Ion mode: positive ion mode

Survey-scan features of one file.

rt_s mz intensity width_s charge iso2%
983 657.597 2.8e1 6 - -
983 742.708 2.1e1 14 - -
983 182.960 1.8e1 8 - -
983 466.426 1.8e1 5 - -
983 493.446 1.6e1 6 - -
983 567.555 6.0e1 5 - -
983 670.625 3.8e1 3 - -
983 523.494 3.6e1 6 - -
983 570.485 3.5e1 3 - -
983 714.683 3.3e1 8 - -
983 720.740 2.5e1 4 - -
983 509.482 2.4e1 5 - -
983 487.369 2.3e1 3 - -
983 478.434 2.2e1 2 - -
983 545.481 2.0e1 6 - -
983 401.942 1.7e1 3 - -
984 558.501 4.1e1 11 - -
984 615.549 3.7e1 4 - -
984 629.562 3.4e1 4 - -
984 662.664 7.4e1 6 - -
984 542.556 3.7e1 6 - -
984 712.665 2.6e1 6 - -
984 504.444 2.4e1 8 - -
984 357.263 2.1e1 5 - -
984 105.954 1.4e1 14 - -
984 442.333 1.2e1 4 - -
985 593.576 7.5e1 46 - -
985 631.588 5.2e1 6 - -
985 549.513 4.7e1 53 - -
985 587.532 3.8e1 4 - -
985 525.508 3.7e1 6 - -
985 111.517 2.2e1 6 - -
985 667.687 2.0e1 4 - -
985 610.611 6.8e1 3 - -
985 628.573 6.5e1 8 - -
985 560.510 6.3e1 4 - -
985 637.630 5.4e1 8 - -
985 635.620 5.0e1 3 - -
985 686.660 4.3e1 7 - -
985 100.506 2.4e1 6 - -
985 497.479 2.1e1 4 - -
985 715.685 2.0e1 3 - -
985 685.424 1.7e1 6 - -
986 338.344 3.6e1 6 - -
986 793.562 3.4e1 6 - -
986 700.673 3.3e1 4 - -
986 514.526 3.3e1 5 - -
986 143.958 3.1e1 8 - -
986 544.483 2.8e1 6 - -
986 660.645 7.2e1 10 - -
986 664.661 6.7e1 11 - -
986 430.908 6.5e1 8 - -
986 146.980 5.0e1 61 - -
986 663.655 4.5e1 7 - -
986 556.573 4.2e1 8 - -
986 572.503 3.6e1 5 - -
986 566.891 3.5e1 4 - -
986 506.469 3.5e1 6 - -
986 103.956 3.3e1 22 - -
986 671.626 2.5e1 5 - -
986 559.493 2.5e1 6 - -
986 513.524 2.3e1 9 - -
986 634.880 2.0e1 4 - -
986 336.328 1.6e1 5 - -
987 524.518 7.0e1 4 - -
987 537.523 3.9e1 4 - -
987 640.569 2.8e1 4 - -
987 492.451 2.5e1 3 - -
987 140.997 2.4e1 6 - -
987 630.587 7.0e1 5 - -
987 551.534 5.9e1 18 - -
987 611.620 4.9e1 9 - -
987 587.522 4.1e1 3 - -
987 484.476 4.1e1 5 - -
987 569.575 4.1e1 3 - -
987 470.451 2.3e1 5 - -
987 575.401 1.9e1 8 - -
988 688.664 4.9e1 16 - -
988 586.529 4.8e1 4 - -
988 673.635 3.5e1 5 - -
988 629.574 3.4e1 6 - -
988 129.990 3.2e1 9 - -
988 102.083 2.6e1 5 - -
988 527.529 2.4e1 2 - -
988 434.351 2.3e1 3 - -
988 633.608 5.6e1 6 - -
988 508.493 4.6e1 4 - -
988 571.474 2.1e1 4 - -
988 357.252 1.7e1 4 - -
988 327.248 1.5e1 5 - -
988 1215.735 1.3e1 4 - -
989 656.608 5.1e1 5 - -
989 749.545 4.6e1 4 - -
989 572.518 4.5e1 9 - -
989 693.707 2.8e1 5 - -
989 487.355 2.6e1 6 - -
989 597.499 2.5e1 7 - -
989 681.693 2.3e1 3 - -
989 468.452 2.3e1 6 - -
989 421.320 2.0e1 4 - -
989 605.579 5.8e1 4 - -
989 560.522 5.5e1 4 - -
989 647.634 4.5e1 4 - -
989 583.581 3.9e1 3 - -
989 716.697 3.6e1 5 - -
989 653.666 3.5e1 6 - -
989 720.730 2.7e1 3 - -
989 507.471 2.4e1 8 - -
990 567.566 6.5e1 11 - -
990 702.681 4.7e1 14 - -
990 570.577 4.4e1 5 - -
990 495.480 2.0e1 3 - -
990 112.111 1.5e1 3 - -
990 526.533 6.4e1 12 - -
990 595.596 6.2e1 5 - -
990 628.584 5.0e1 4 - -
990 661.646 4.1e1 10 - -
990 724.678 2.2e1 7 - -
990 170.094 1.6e1 5 - -
991 728.714 3.0e1 4 - -
991 717.703 3.0e1 10 - -
991 674.645 5.5e1 11 - -
991 542.566 3.4e1 6 - -
991 726.688 2.0e1 4 - -
991 557.597 1.5e1 7 - -
992 647.627 5.5e1 5 - -
992 494.470 4.3e1 7 - -
992 556.570 4.1e1 9 - -
992 511.503 3.5e1 14 - -
992 573.515 3.0e1 7 - -
992 518.463 2.8e1 5 - -
992 730.722 2.7e1 8 - -
992 485.352 2.5e1 5 - -
992 139.992 2.0e1 9 - -
992 537.904 1.9e1 8 - -
992 707.712 1.9e1 3 - -
992 491.429 1.4e1 4 - -
992 581.571 6.6e1 10 - -
992 619.582 5.6e1 4 - -
992 324.324 5.3e1 4 - -
992 414.276 1.3e1 6 - -
993 644.602 6.9e1 9 - -
993 609.611 6.2e1 6 - -
993 614.567 5.2e1 10 - -
993 612.547 5.0e1 2 - -
993 637.624 4.6e1 4 - -
993 612.177 3.9e1 6 - -
993 675.665 3.3e1 6 - -
993 625.637 3.2e1 8 - -
993 139.987 3.1e1 5 - -
993 397.340 2.9e1 5 - -
993 469.923 2.6e1 4 - -
993 136.021 2.0e1 15 - -
993 619.437 1.9e1 5 - -
993 673.877 1.4e1 6 - -
993 870.776 1.3e1 4 - -
993 645.589 3.8e1 6 - -
993 544.481 3.1e1 8 - -
993 770.847 2.6e1 6 - -
994 638.646 6.7e1 4 - -
994 577.546 4.3e1 4 - -
994 551.523 4.3e1 3 - -
994 555.572 3.2e1 4 - -
994 689.667 3.1e1 9 - -
994 687.643 2.9e1 5 - -
994 734.762 2.9e1 6 - -
994 726.659 2.1e1 5 - -
994 725.659 1.4e1 5 - -
994 508.482 5.2e1 10 - -
994 623.630 4.6e1 3 - -
994 559.489 2.9e1 9 - -
994 313.239 2.6e1 7 - -
994 728.698 2.2e1 3 - -
994 483.467 1.9e1 7 - -
994 456.461 1.3e1 4 - -
995 746.739 2.0e1 5 - -
995 625.197 1.9e1 5 - -
995 102.092 1.7e1 5 - -
995 637.642 5.2e1 16 - -
995 146.984 3.3e1 7 - -
995 494.458 3.2e1 3 - -
995 598.615 3.1e1 3 - -
995 399.307 2.9e1 4 - -
995 772.760 1.4e1 5 - -
996 633.615 5.0e1 4 - -
996 563.534 4.7e1 6 - -
996 612.184 3.9e1 2 - -
996 531.429 3.8e1 9 - -
996 732.721 2.6e1 7 - -
996 631.601 4.4e1 4 - -
996 659.604 4.1e1 10 - -
996 666.680 4.0e1 3 - -
996 654.609 3.8e1 2 - -
996 734.752 3.4e1 4 - -
996 480.449 2.8e1 5 - -
996 500.513 2.4e1 13 - -
996 489.398 2.2e1 3 - -
996 112.110 1.6e1 5 - -
997 589.550 6.0e1 6 - -
997 591.552 5.0e1 6 - -
